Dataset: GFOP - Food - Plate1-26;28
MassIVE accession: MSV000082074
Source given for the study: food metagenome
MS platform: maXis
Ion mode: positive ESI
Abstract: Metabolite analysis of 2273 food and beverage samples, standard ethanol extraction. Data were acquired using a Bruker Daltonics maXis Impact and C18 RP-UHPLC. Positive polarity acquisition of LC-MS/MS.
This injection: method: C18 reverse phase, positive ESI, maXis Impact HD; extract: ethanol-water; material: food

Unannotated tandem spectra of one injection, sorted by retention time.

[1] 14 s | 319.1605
      Mass      Abund
=====================
   74.0973          2
   80.9476         16
   82.9439          2
  114.0888          2
  116.0702          3
  130.0949          1
  138.0498          2
  138.9052          5
  140.0677         72
  140.9031          3
  141.0707          6
  158.0907          1
  175.1188          4
  203.0522        100
  204.0547          4
  204.0992          5
  301.1508          2
  319.1622          5

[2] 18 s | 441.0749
      Mass      Abund
=====================
   80.9478         59
   82.9446         20
  116.0703          2
  116.9920          8
  135.0028         20
  154.9699          5
  200.9757          7
  203.0518        100
  204.0560          9
  225.0338         17
  258.9322          2
  259.0771          3
  261.0099         23
  261.0923          2
  262.0158          2
  263.0084          8
  365.1037          8
  381.0813          2

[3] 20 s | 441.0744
      Mass      Abund
=====================
   80.9481         48
   82.9454         16
  116.9928          7
  132.9866          6
  135.0031         13
  154.9692         26
  174.0135          8
  200.9740          8
  203.0522        100
  204.0553          6
  225.0349         20
  258.9806          7
  261.0107         19
  261.0942          8
  263.0086          8
  263.0994          5
  314.0854         21
  365.1065         17

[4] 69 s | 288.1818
      Mass      Abund
=====================
   73.0110          7
   84.0446         27
   99.0260          9
  102.0544          2
  103.0222          1
  116.0527          5
  124.0752          1
  130.0506         12
  145.0317        100
  146.0346          3
  162.0591         12
  171.0760          1
  182.0623          2
  288.1805          3

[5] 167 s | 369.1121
      Mass      Abund
=====================
   73.0107         11
   99.0253          8
  130.0487         46
  145.0315        100
  146.0307          7
  153.1284         10
  228.0727          4
  242.1052          5
  274.0762         20
  369.1142          5

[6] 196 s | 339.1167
      Mass      Abund
=====================
  120.0812         13
  121.0844          5
  145.0286         14
  145.0766          3
  149.0595          4
  173.0702         11
  175.0879         10
  177.0527         20
  178.0607          3
  187.0850          4
  191.0816        100
  192.0853          9
  230.0781          7
  233.0903          4
  256.1277          4
  321.1081         16
  322.1115          4
  337.1737          6

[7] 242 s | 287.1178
      Mass      Abund
=====================
  115.0540          6
  119.0859          6
  130.0632         14
  132.0840          6
  133.0658          5
  163.0563          5
  185.0713          9
  201.0556          6
  223.0881         19
  267.1163         14
  269.1034          6
  272.0868          6
  287.1179        100

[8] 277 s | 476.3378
      Mass      Abund
=====================
   93.0707          4
   96.0806          4
  124.1117        100
  125.1152         10
  131.0501          2
  133.0648          2
  133.0989          3
  135.1170          2
  142.1213         26
  143.1264          4
  145.0984          2
  238.1405          6
  239.1505         10
  271.0594         28
  272.0654          6
  458.3288          4
  459.3288          2
  476.3363         61

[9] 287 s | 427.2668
      Mass      Abund
=====================
   93.0688          5
  120.0776          5
  131.0494          5
  145.0303          8
  165.0562          5
  177.0509         11
  192.0672          5
  263.0817          5
  264.0859          5
  369.1305         20
  370.1353          7
  425.2498          8
  427.2678        100

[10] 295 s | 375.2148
      Mass      Abund
=====================
  248.2011          5
  261.1820          6
  357.2056         17
  375.2161        100

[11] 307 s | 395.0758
      Mass      Abund
=====================
  147.0443          5
  177.0572          9
  311.0539         31
  312.0587         11
  320.1646          6
  339.0871         14
  393.2305          6
  395.0759        100

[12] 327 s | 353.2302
      Mass      Abund
=====================
   93.0687          4
  105.0699          4
  119.0875          5
  121.1004          4
  123.1153          3
  147.1138          3
  158.1123          3
  159.1149          4
  351.2060          4
  353.2295        100

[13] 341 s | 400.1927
      Mass      Abund
=====================
   93.0709         18
  105.0689         20
  107.0846         42
  119.0860         18
  121.0996         17
  128.9847         18
  131.0017         23
  135.1156         16
  143.0026         26
  147.1147         19
  161.0121         26
  185.0124         51
  189.0050         23
  203.0227        100
  221.0327         41
  237.0288         16
  245.0341         31
  263.0419         18

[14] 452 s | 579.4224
      Mass      Abund
=====================
  309.2037          1
  579.4217        100

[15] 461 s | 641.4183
      Mass      Abund
=====================
  133.0872          2
  175.1461          2
  254.2142          1
  277.2139          2
  278.2183          1
  319.2270          2
  335.2243          1
  346.2722          5
  439.0994          1
  529.4286          2
  587.4294          3
  605.4391        100
  606.4410         31
  607.4482          7
  639.4128          2
  641.4141         24

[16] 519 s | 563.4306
      Mass      Abund
=====================
  144.0788          7
  282.2790          5
  420.3635         20
  421.3671          5
  563.4281        100

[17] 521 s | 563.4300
      Mass      Abund
=====================
  144.0787          8
  203.0567          5
  310.3092          7
  420.3661         17
  563.4319        100

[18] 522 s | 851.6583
      Mass      Abund
=====================
  235.2029          3
  253.2120          1
  488.4301          2
  505.4204          2
  506.4279          2
  563.4335          2
  564.4347          1
  581.4395          1
  851.6579        100

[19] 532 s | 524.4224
      Mass      Abund
=====================
  386.2806          6
  440.3301         11
  522.4046          9
  522.5870          5
  524.4254        100
